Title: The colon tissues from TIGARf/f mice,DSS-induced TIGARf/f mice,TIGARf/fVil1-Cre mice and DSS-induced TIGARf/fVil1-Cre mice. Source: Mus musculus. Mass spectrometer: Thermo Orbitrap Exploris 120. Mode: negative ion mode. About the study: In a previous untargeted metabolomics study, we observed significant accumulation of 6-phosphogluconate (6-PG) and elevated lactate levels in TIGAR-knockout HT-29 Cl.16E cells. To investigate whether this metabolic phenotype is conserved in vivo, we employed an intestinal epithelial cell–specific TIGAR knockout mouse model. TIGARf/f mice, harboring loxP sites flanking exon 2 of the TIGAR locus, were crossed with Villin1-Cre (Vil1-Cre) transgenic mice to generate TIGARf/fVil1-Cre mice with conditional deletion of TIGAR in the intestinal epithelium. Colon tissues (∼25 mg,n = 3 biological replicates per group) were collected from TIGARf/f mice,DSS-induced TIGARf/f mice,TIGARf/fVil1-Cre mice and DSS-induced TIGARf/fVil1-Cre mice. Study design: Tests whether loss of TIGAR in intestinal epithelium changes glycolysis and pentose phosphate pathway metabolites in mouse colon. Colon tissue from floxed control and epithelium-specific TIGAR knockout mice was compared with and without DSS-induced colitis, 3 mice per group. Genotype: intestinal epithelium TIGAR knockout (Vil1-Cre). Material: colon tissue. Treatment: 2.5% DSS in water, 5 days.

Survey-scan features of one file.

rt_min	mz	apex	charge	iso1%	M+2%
6.99	283.0296	1.6e5	-	-	-
6.99	222.0619	1.3e6	1	10	6
6.99	159.0300	9.5e5	-	-	-
6.99	177.0405	8.6e5	1	5	14
6.99	125.0245	7.2e5	-	-	-
6.99	85.0295	6.4e5	-	-	-
6.99	135.0300	4.4e5	-	-	-
6.99	71.0138	4.1e5	-	-	-
6.99	164.0386	3.8e5	-	-	-
6.99	359.1189	3.4e5	1	21	-
6.99	367.1047	3.3e5	1	19	-
6.99	97.0295	2.9e5	-	-	-
6.99	348.0864	2.7e5	-	-	-
6.99	129.0194	2.7e5	-	-	-
6.99	83.0138	2.2e5	-	-	-
6.99	113.0244	1.8e5	-	-	-
7.00	202.0788	1.3e6	1	12	32
7.00	85.0043	8.1e5	-	-	-
7.00	203.0871	2.7e5	-	-	-
7.00	225.0617	2.6e5	-	-	-
7.00	93.0207	2.2e5	-	-	-
7.00	118.0510	1.8e5	-	-	-
7.00	112.0517	2.9e5	-	-	-
7.00	200.0329	2.8e5	-	-	-
7.00	305.0231	2.8e5	-	-	-
7.01	404.1042	3.8e5	1	18	-
7.02	131.0462	6.1e5	-	-	-
7.02	189.0129	3.9e5	-	-	-
7.02	119.9470	1.6e5	-	-	-
7.03	143.9915	2.6e5	-	-	-
7.03	216.0238	3.0e5	-	-	-
7.04	116.9286	2.1e5	-	-	-
7.04	74.0248	4.2e5	-	-	-
7.04	113.0357	2.1e5	-	-	-
7.06	274.1772	1.8e5	-	-	-
7.08	200.0565	3.0e5	1	10	-
7.08	115.0037	2.9e5	-	-	-
7.08	140.0119	7.3e5	-	-	-
7.08	331.0719	6.0e5	1	12	4
7.08	272.0888	2.2e5	-	-	-
7.08	451.0862	1.4e6	1	12	3
7.08	296.0517	1.2e6	1	8	2
7.08	89.0244	5.7e5	-	-	-
7.08	152.9959	5.1e5	-	-	-
7.08	688.1243	4.1e5	1	17	-
7.08	429.1042	3.9e5	1	14	-
7.08	666.1424	3.2e5	1	18	-
7.08	533.0896	2.9e5	1	15	-
7.08	378.0543	2.7e5	1	11	-
7.08	78.9592	2.4e5	-	-	-
7.08	903.1799	1.9e5	-	-	-
7.08	925.1619	1.6e5	1	29	-
7.09	540.1699	1.2e6	1	18	4
7.09	542.0695	4.0e5	1	16	-
7.09	467.0602	2.8e5	1	13	-
7.09	398.1233	2.7e5	-	-	-
7.09	131.0350	2.3e5	-	-	-
7.09	425.1230	2.0e5	1	21	-
7.09	536.0641	1.8e5	1	13	-
7.09	361.0902	5.6e5	1	14	32
7.09	88.0404	2.8e5	-	-	-
7.09	498.3548	1.8e5	-	-	-
7.10	87.0451	2.2e5	-	-	-
7.10	131.0350	6.8e5	1	6	-
7.10	135.0299	5.5e5	1	5	-
7.10	116.9286	3.3e5	-	-	-
7.10	352.0410	1.8e5	-	-	-
7.11	131.0826	7.2e5	1	6	-
7.11	199.9812	1.8e5	-	-	-
7.12	174.0884	5.5e5	1	8	-
7.12	259.0661	1.6e5	-	-	-
7.13	112.0517	2.3e5	-	-	-
7.13	88.0404	2.1e5	-	-	-
7.14	112.9857	3.3e5	-	-	-
7.14	256.0915	1.8e5	1	10	-
7.17	188.0565	7.1e5	1	8	-
7.17	143.9915	3.3e5	-	-	-
7.17	172.9579	2.0e5	-	-	-
7.17	119.9470	1.7e5	-	-	-
7.17	93.0207	1.6e5	-	-	-
7.18	154.9474	1.9e5	-	-	-
7.18	305.0231	1.7e5	-	-	-
7.21	594.0621	6.2e5	1	19	4
7.22	112.9857	3.4e5	-	-	-
7.23	143.9915	3.4e5	-	-	-
7.24	110.9853	2.1e5	-	-	-
7.25	156.0303	3.3e5	1	7	-
7.26	114.0197	8.2e5	1	5	-
7.26	130.0510	7.6e5	1	7	-
7.26	88.0404	7.3e5	1	3	-
7.26	340.0579	3.2e5	1	13	-
7.26	115.0037	3.1e5	1	5	-
7.26	259.0184	2.0e5	-	-	-
7.26	278.0258	1.7e5	-	-	-
7.26	116.9286	3.3e5	-	-	-
7.27	110.9853	3.5e5	-	-	-
7.28	119.9470	1.7e5	-	-	-
7.29	78.9591	6.6e5	-	-	-
7.30	85.0043	8.0e5	-	-	-
7.30	250.0309	4.7e5	-	-	-
7.30	134.8947	4.3e5	-	-	-
7.30	111.0088	9.1e5	-	-	-
7.30	93.0207	2.2e5	-	-	-
7.30	83.0251	2.1e5	-	-	-
7.30	444.0220	2.0e5	-	-	-
7.30	175.0442	1.6e5	-	-	-
7.31	147.0299	6.4e5	-	-	-
7.31	784.1497	2.9e5	1	39	-
7.31	288.1201	1.4e6	1	12	-
7.31	261.0728	8.3e5	1	10	-
7.31	103.0037	5.9e5	-	-	-
7.31	163.0249	4.2e5	-	-	-
7.31	74.0247	3.5e5	-	-	-
7.31	88.0404	3.2e5	-	-	-
7.31	471.0373	2.2e5	-	-	-
7.32	78.9590	8.5e5	-	-	-
7.32	231.0622	8.1e5	-	-	-
7.32	219.0510	7.9e5	-	-	-
7.32	165.9602	3.4e5	-	-	-
7.32	697.1150	2.8e5	-	-	-
7.32	280.0204	2.7e5	-	-	-
7.32	390.9921	2.0e5	-	-	-
7.32	228.0489	1.7e5	-	-	-
7.32	184.9706	1.6e5	-	-	-
7.32	331.0556	1.1e6	1	14	9
7.32	375.0182	1.0e6	1	12	9
7.32	331.0452	3.9e5	-	-	-
7.32	274.0682	3.1e5	-	-	-
7.32	506.0989	3.0e5	-	-	-
7.32	522.0677	2.9e5	-	-	-
7.32	73.0295	2.5e5	-	-	-
7.32	100.0404	2.1e5	-	-	-
7.32	302.0023	1.9e5	-	-	-
7.32	87.0087	1.7e5	-	-	-
7.32	158.9390	1.7e5	-	-	-
7.32	529.0829	1.6e5	-	-	-
7.32	188.9626	1.6e5	-	-	-
7.33	245.9711	6.9e5	1	10	-
7.33	147.0430	6.8e5	-	-	-
7.33	544.0539	6.8e5	-	-	-
7.33	75.0088	3.0e5	-	-	-
7.33	239.0344	3.0e5	-	-	-
7.33	184.0018	2.5e5	-	-	-
7.33	227.9606	2.3e5	-	-	-
7.33	88.9880	2.0e5	-	-	-
7.33	188.0020	1.8e5	-	-	-
7.33	662.0541	1.6e5	-	-	-
7.33	98.0247	1.4e6	1	6	-
7.33	101.0244	1.3e6	-	-	-
7.33	353.0372	1.2e6	1	10	7
7.33	89.0244	6.3e5	-	-	-
7.33	117.0193	3.0e5	-	-	-
7.34	528.0799	1.1e6	-	-	-
7.34	100.9336	7.4e5	-	-	-
7.34	719.0966	3.1e5	1	23	-
7.34	293.0991	2.2e5	-	-	-
7.34	560.0273	1.8e5	-	-	-
7.34	713.0876	3.7e5	1	21	-
7.34	550.0617	3.6e5	-	-	-
7.34	735.0697	3.3e5	1	27	-
7.34	203.0869	3.1e5	-	-	-
7.34	244.0140	3.0e5	-	-	-
7.34	112.0517	2.3e5	-	-	-
7.34	317.0857	2.0e5	-	-	-
7.34	729.0589	1.7e5	-	-	-
7.34	202.0788	1.3e6	1	9	-
7.34	243.0621	3.8e5	-	-	-
7.34	566.0354	2.6e5	-	-	-
7.35	85.0295	9.4e5	-	-	-
7.35	253.0054	3.5e5	-	-	-
7.36	146.9659	8.5e5	-	-	-
7.36	444.0221	2.5e5	-	-	-
7.36	89.0244	5.4e5	-	-	-
7.36	459.9961	1.7e5	-	-	-
7.37	85.0296	6.9e5	-	-	-
7.37	173.0568	1.8e5	-	-	-
7.38	85.0295	7.6e5	-	-	-
7.38	250.0309	5.0e5	-	-	-
7.39	241.0119	4.1e5	1	7	-
7.40	103.0037	1.7e5	-	-	-
7.40	442.0728	2.0e5	1	15	-
7.40	93.0207	1.8e5	-	-	-
7.40	464.0550	1.6e5	1	15	-
7.41	355.0406	2.9e5	1	12	-
7.41	358.0151	2.5e5	-	-	-
7.41	116.9286	3.3e5	-	-	-
7.42	102.0561	4.1e5	-	-	-
7.43	110.9853	1.6e5	-	-	-
7.43	143.9915	2.4e5	-	-	-
7.46	85.0043	7.3e5	-	-	-
7.46	301.0653	1.8e5	1	11	-
7.47	111.0088	1.7e5	-	-	-
7.47	85.0043	6.5e5	-	-	-
7.47	331.0136	4.9e5	1	9	-
7.47	154.0122	3.2e5	-	-	-
7.47	238.9897	1.7e5	-	-	-
7.47	415.9912	1.6e5	-	-	-
7.48	129.0194	5.1e5	1	5	-
7.48	173.0091	3.3e5	1	8	-
7.48	85.0295	3.2e5	1	5	-
7.48	346.9869	2.4e5	1	8	-
7.48	114.0197	2.3e5	1	7	13
7.48	309.0317	3.9e5	1	10	-
7.49	236.0152	5.0e5	1	7	-
7.49	258.0731	1.6e5	1	14	-
7.49	103.0037	1.9e5	-	-	-
7.49	251.9892	1.6e5	-	-	-
7.50	112.9856	3.3e5	-	-	-
7.50	78.9591	3.1e5	-	-	-
7.51	160.0615	7.9e5	1	7	-
7.51	93.0207	1.8e5	-	-	-
7.55	194.9058	4.7e5	-	-	-
7.55	71.0139	1.9e5	-	-	-
7.55	254.9912	2.0e5	-	-	-
7.56	225.0993	2.1e5	1	11	-
7.57	78.9591	2.4e5	-	-	-
7.58	83.0251	1.9e5	-	-	-
7.60	428.0586	2.0e5	-	-	-
7.61	272.0888	3.8e5	1	11	-
7.61	258.0385	2.6e5	1	7	-
7.61	112.9856	3.2e5	-	-	-
7.61	307.1147	2.7e5	1	15	-
7.62	112.9857	3.1e5	-	-	-
7.62	71.0138	1.7e5	-	-	-
7.64	429.9964	1.5e5	1	15	9
7.64	71.0138	1.7e5	-	-	-
7.65	408.0149	2.7e5	1	11	12
7.67	377.1131	1.7e5	1	14	-
7.68	78.9591	3.9e5	-	-	-
7.70	88.0404	3.5e5	-	-	-
7.73	85.0043	7.6e5	-	-	-
7.75	429.0579	3.1e5	1	13	-
7.75	143.9915	2.7e5	-	-	-
7.78	89.0244	5.2e5	-	-	-
7.78	119.0170	3.6e5	-	-	-
7.78	732.0418	2.2e5	1	26	-
7.78	713.0334	1.7e5	1	25	-
7.78	710.0596	3.4e5	1	25	8
7.78	650.0378	3.2e5	1	22	-
7.78	628.5572	2.5e5	-	-	-
7.79	323.0286	8.6e5	1	10	-
7.79	78.9590	5.8e5	-	-	-
7.79	644.0311	5.8e5	1	22	11
7.79	236.9880	3.6e5	-	-	-
7.79	120.0316	3.6e5	-	-	-
7.79	119.0173	3.3e5	-	-	-
7.79	111.0201	3.1e5	-	-	-
7.79	494.0469	2.5e5	1	20	-
7.79	103.0037	2.4e5	-	-	-
7.79	83.0251	2.0e5	-	-	-
7.79	171.0064	1.0e6	-	-	-
7.79	73.5673	3.6e5	-	-	-
7.79	88.0404	3.3e5	-	-	-
7.79	96.9696	2.4e5	-	-	-
7.79	111.0088	1.8e5	-	-	-
7.79	88.9880	1.6e5	-	-	-
7.79	970.6018	1.6e5	2	78	-
7.79	129.0194	1.5e5	-	-	-
7.79	115.0039	1.3e6	-	-	-
7.79	645.0790	4.6e5	2	50	-
7.79	112.9857	3.7e5	-	-	-
7.79	361.0662	3.2e5	1	14	-
7.79	93.0207	2.1e5	-	-	-
7.80	744.1051	6.6e5	1	32	6
7.80	684.0836	5.8e5	1	27	7
7.80	73.5674	4.7e5	-	-	-
7.80	219.0511	3.4e5	1	10	-
7.80	274.1045	3.3e5	1	16	-
7.80	71.0139	2.9e5	-	-	-
7.80	562.0361	2.1e5	1	24	-
7.80	760.0776	1.6e5	1	30	-
7.80	115.0037	1.4e6	-	-	-
7.80	89.0244	5.9e5	-	-	-
7.80	725.0984	2.0e5	1	29	-
7.81	747.0789	2.2e5	1	28	-
7.82	398.1233	2.1e5	1	17	-
7.83	120.0321	2.8e5	-	-	-
7.85	143.9915	2.6e5	-	-	-
7.86	78.9591	3.2e5	-	-	-
7.87	115.0040	4.1e5	-	-	-
7.87	622.0663	1.6e5	1	19	-
7.89	621.0852	5.6e5	1	12	-
7.89	535.0373	4.5e5	1	16	4
7.90	101.0244	1.3e6	1	5	-
7.90	115.0037	1.1e6	-	-	-
7.90	236.9880	8.1e5	-	-	-
7.90	78.9591	5.7e5	-	-	-
7.90	219.0511	3.7e5	1	9	-
7.90	235.9916	2.1e5	-	-	-
7.90	111.0088	1.9e5	-	-	-
7.91	547.1212	9.7e5	1	20	5
7.91	428.0263	6.6e5	1	12	-
7.91	603.0748	4.2e5	-	-	-
7.91	569.1034	2.6e5	1	21	-
7.91	635.1221	2.4e5	1	25	-
7.91	290.9676	2.3e5	-	-	-
7.91	138.9802	1.6e5	-	-	-
7.91	357.0060	5.1e5	1	10	8
7.91	347.0393	4.8e5	-	-	-
7.91	585.0673	3.8e5	1	18	-
7.91	135.0299	3.3e5	-	-	-
7.91	97.9594	2.2e5	-	-	-
7.91	607.0497	1.8e5	1	23	-
7.91	733.0891	1.7e5	1	32	-
7.92	420.9956	4.0e5	-	-	-
7.92	175.9370	3.2e5	-	-	-
7.92	268.9737	2.1e5	-	-	-
7.92	398.0160	2.0e5	-	-	-
7.92	711.1074	1.9e5	1	23	-
7.92	444.0226	1.5e5	1	16	-
7.92	216.9094	1.1e6	-	-	-
7.92	196.8854	8.4e5	-	-	-
7.92	196.9233	6.2e5	-	-	-
7.92	156.9269	4.1e5	-	-	-
7.92	176.9337	3.5e5	-	-	-
7.92	97.9595	2.9e5	-	-	-
7.92	136.8917	2.5e5	-	-	-
7.92	336.8590	2.5e5	-	-	-
7.92	253.9142	2.4e5	-	-	-
7.92	254.9113	2.3e5	-	-	-
7.92	260.8733	2.2e5	-	-	-
7.92	330.8923	2.0e5	-	-	-
7.92	207.9921	2.0e5	-	-	-
7.92	238.8915	1.7e5	-	-	-
7.92	456.8079	1.6e5	-	-	-
7.93	134.8947	7.7e5	-	-	-
7.93	272.8833	3.3e5	-	-	-
7.93	330.9967	2.9e5	1	11	-
7.93	270.9394	2.9e5	-	-	-
7.93	158.9391	2.3e5	-	-	-
7.93	288.8879	2.2e5	-	-	-
7.93	312.8556	2.1e5	-	-	-
7.93	238.9057	1.9e5	-	-	-
7.93	115.0038	9.8e5	-	-	-
7.93	88.9880	8.3e5	-	-	-
7.93	116.9286	7.9e5	-	-	-
7.93	196.8947	5.7e5	-	-	-
7.93	195.9058	5.0e5	1	6	-
7.93	270.9316	5.0e5	-	-	-
7.93	288.9497	4.9e5	1	11	6
7.93	236.9531	2.5e5	-	-	-
7.93	200.9451	2.5e5	-	-	-
7.93	300.0490	2.4e5	-	-	-
7.93	210.9105	2.2e5	-	-	-
7.93	156.9599	2.2e5	-	-	-
7.93	314.9653	2.1e5	-	-	-
7.93	94.9806	1.8e5	-	-	-
7.93	192.9114	1.6e5	-	-	-
7.93	200.9499	1.6e5	-	-	-
7.93	279.0350	1.6e5	-	-	-
7.93	240.8709	1.6e5	-	-	-
7.93	181.9377	1.5e5	-	-	-
7.97	143.9915	2.8e5	-	-	-
7.98	96.9601	4.0e5	-	-	-
7.99	112.9857	3.4e5	-	-	-
7.99	398.1233	1.5e5	-	-	-
8.00	555.0648	3.9e5	1	17	4
8.00	677.1126	3.4e5	1	25	7
8.00	467.0348	3.4e5	1	16	-
8.00	603.0036	3.1e5	1	23	12
8.00	669.0326	2.6e5	1	20	-
8.00	96.9696	2.2e5	-	-	-
8.00	609.0124	1.7e5	1	16	-
8.00	691.0149	1.7e5	1	23	-
8.01	610.1400	1.5e5	1	33	-
8.02	628.1507	2.7e5	1	17	-
8.03	236.9879	2.1e5	-	-	-
8.04	88.9880	9.1e5	-	-	-
8.04	317.0991	8.5e5	1	13	-
8.04	798.0657	2.0e5	1	28	-
8.04	111.0088	1.7e5	-	-	-
8.04	120.9808	9.0e5	-	-	-
8.05	443.0461	7.3e5	-	-	-
8.05	135.0299	3.4e5	-	-	-
8.05	288.9496	2.7e5	-	-	-
8.05	93.0207	2.2e5	-	-	-
8.05	270.9392	2.2e5	-	-	-
8.05	163.0248	1.8e5	-	-	-
8.05	501.0303	1.6e5	-	-	-
8.05	192.0180	1.2e6	1	5	-
8.05	120.9809	1.0e6	-	-	-
8.05	289.9949	8.5e5	1	5	-
8.05	632.1000	8.0e5	1	17	5
8.05	654.0821	6.5e5	1	18	7
8.05	865.1176	4.8e5	1	20	7
8.05	311.9769	4.3e5	-	-	-
8.05	843.1358	3.5e5	1	19	-
8.05	112.0516	3.1e5	-	-	-
8.05	176.9359	2.8e5	-	-	-
8.05	887.0996	2.8e5	1	24	-
8.05	454.0627	2.0e5	1	19	-
8.05	330.9968	1.7e5	-	-	-
8.05	88.9880	9.8e5	1	2	-
8.05	247.9842	1.8e5	-	-	-
8.06	89.0244	5.7e5	-	-	-
8.06	676.0639	3.8e5	-	-	-
8.06	909.0811	1.7e5	1	20	-
8.06	453.0752	2.0e5	1	12	-
8.07	115.0037	1.2e6	-	-	-
8.07	566.1232	9.0e5	1	24	10
